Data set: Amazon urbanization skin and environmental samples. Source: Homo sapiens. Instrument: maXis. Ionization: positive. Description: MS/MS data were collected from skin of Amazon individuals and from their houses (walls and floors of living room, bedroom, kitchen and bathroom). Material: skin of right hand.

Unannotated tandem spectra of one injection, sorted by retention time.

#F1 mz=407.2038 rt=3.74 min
143.105 / 1428, 194.092 / 1069, 201.123 / 1383, 203.129 / 1158, 211.111 / 1170, 239.161 / 855
267.143 / 833, 277.136 / 855, 287.091 / 844, 288.106 / 810, 288.207 / 844, 293.137 / 1069
304.170 / 889, 310.170 / 1046, 334.175 / 1147, 373.187 / 922, 373.240 / 1823, 387.188 / 900
392.216 / 833, 398.172 / 844, 405.186 / 1833, 407.205 / 10000

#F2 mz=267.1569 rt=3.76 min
94.061 / 868, 95.087 / 1168, 101.113 / 812, 115.091 / 912, 127.076 / 1412, 130.049 / 823
139.109 / 1201, 149.093 / 1146, 152.094 / 801, 167.102 / 790, 169.048 / 2102, 173.130 / 934
179.146 / 812, 183.100 / 1969, 205.128 / 1368, 210.111 / 856, 216.101 / 845, 233.111 / 845
249.145 / 2424, 249.189 / 856, 252.121 / 945, 267.157 / 10000

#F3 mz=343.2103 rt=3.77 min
95.084 / 4290, 105.067 / 2258, 109.100 / 1974, 127.115 / 1519, 137.096 / 2183, 139.072 / 2751
143.106 / 1936, 147.080 / 2542, 151.037 / 1765, 154.121 / 2372, 155.105 / 10000, 173.114 / 3093
213.135 / 1613, 221.012 / 1537, 249.149 / 1575, 289.178 / 2637, 291.188 / 3284, 307.195 / 2942
309.206 / 4478, 311.211 / 1803, 327.226 / 2050, 334.175 / 1537

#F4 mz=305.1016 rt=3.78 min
99.044 / 1074, 107.084 / 876, 108.088 / 653, 127.108 / 859, 133.100 / 612, 145.107 / 628
150.076 / 760, 153.091 / 728, 171.105 / 645, 183.103 / 628, 203.034 / 5894, 204.035 / 612
233.152 / 810, 236.120 / 628, 269.171 / 1248, 270.176 / 768, 275.075 / 628, 279.156 / 628
288.154 / 826, 288.264 / 637, 297.169 / 645, 305.100 / 10000

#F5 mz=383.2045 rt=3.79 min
99.044 / 4917, 109.030 / 2964, 123.041 / 6328, 125.098 / 2627, 139.071 / 2491, 149.062 / 3164
153.094 / 2693, 164.084 / 2593, 168.067 / 2593, 183.117 / 2964, 192.069 / 2896, 199.101 / 3164
209.119 / 2593, 251.102 / 2524, 303.201 / 2761, 307.152 / 2559, 353.176 / 2559, 367.172 / 3401
376.200 / 2896, 381.187 / 3940, 381.229 / 6328, 383.204 / 10000

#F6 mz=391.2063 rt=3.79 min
123.043 / 1510, 125.060 / 1246, 125.093 / 1440, 139.049 / 1122, 139.112 / 1302, 167.035 / 1495
171.096 / 1344, 175.151 / 1288, 185.086 / 1648, 190.047 / 1316, 227.125 / 1205, 229.103 / 1094
237.094 / 1136, 243.059 / 1177, 245.146 / 1219, 253.186 / 1412, 258.139 / 1261, 277.127 / 1329
355.232 / 1122, 373.185 / 2854, 389.195 / 1718, 391.208 / 10000

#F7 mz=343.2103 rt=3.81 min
93.073 / 7500, 127.079 / 5811, 137.097 / 5186, 151.111 / 5498, 165.091 / 7251, 184.076 / 6436
189.093 / 5376, 223.131 / 6001, 271.165 / 5874, 273.153 / 7188, 283.155 / 5625, 287.168 / 7686
289.180 / 5376, 291.156 / 6001, 291.191 / 10000, 306.151 / 5439, 307.172 / 8999, 309.209 / 8813
316.116 / 7563, 326.235 / 7500, 327.221 / 5312, 343.214 / 5498

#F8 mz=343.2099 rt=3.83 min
93.067 / 7080, 99.043 / 8257, 121.103 / 6348, 125.096 / 5112, 143.110 / 4944, 153.095 / 6123
155.105 / 10000, 159.087 / 4326, 167.102 / 4214, 181.105 / 4663, 183.102 / 6348, 205.123 / 6631
212.130 / 4382, 255.147 / 4607, 282.178 / 4607, 307.185 / 5171, 309.173 / 4944, 309.205 / 6460
310.170 / 5786, 319.703 / 5562, 323.178 / 4438, 343.209 / 9268

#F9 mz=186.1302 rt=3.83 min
85.030 / 2122, 85.063 / 2122, 99.061 / 2939, 99.086 / 2000, 101.061 / 2122, 104.016 / 2212
119.979 / 2424, 121.100 / 2152, 124.047 / 2546, 125.098 / 2424, 127.097 / 3757, 133.103 / 3455
145.104 / 9062, 146.105 / 4031, 158.158 / 2666, 163.114 / 10000, 164.117 / 2939, 167.040 / 2303
167.105 / 3274, 169.084 / 2122, 169.122 / 2122, 186.132 / 5332

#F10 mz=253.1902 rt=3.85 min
81.070 / 1030, 116.071 / 1874, 138.127 / 2295, 153.023 / 1005, 163.150 / 844, 167.002 / 918
167.086 / 1017, 167.110 / 794, 170.050 / 992, 176.073 / 906, 179.056 / 931, 184.089 / 856
184.162 / 794, 189.124 / 794, 190.164 / 1079, 195.101 / 1588, 214.127 / 931, 217.160 / 831
227.017 / 806, 235.167 / 1464, 242.111 / 943, 253.189 / 10000

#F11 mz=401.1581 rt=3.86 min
125.095 / 6782, 127.112 / 10000, 167.069 / 7695, 167.104 / 3958, 185.170 / 3479, 209.086 / 5913
217.086 / 9956, 219.098 / 3914, 223.066 / 3826, 245.130 / 5610, 247.093 / 4695, 249.087 / 3523
279.099 / 3914, 299.081 / 3740, 330.098 / 3523, 335.696 / 3435, 349.203 / 9043, 350.204 / 3999
367.209 / 4175, 383.152 / 4565, 383.201 / 3479, 399.186 / 8086

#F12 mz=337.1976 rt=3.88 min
123.080 / 807, 127.077 / 622, 129.119 / 605, 146.077 / 748, 155.075 / 648, 201.013 / 656
205.135 / 630, 231.028 / 2759, 232.035 / 2886, 250.117 / 757, 257.105 / 630, 294.190 / 673
299.087 / 723, 299.203 / 740, 301.182 / 992, 315.112 / 706, 316.172 / 740, 317.102 / 950
318.201 / 833, 321.215 / 841, 335.180 / 2952, 337.198 / 10000
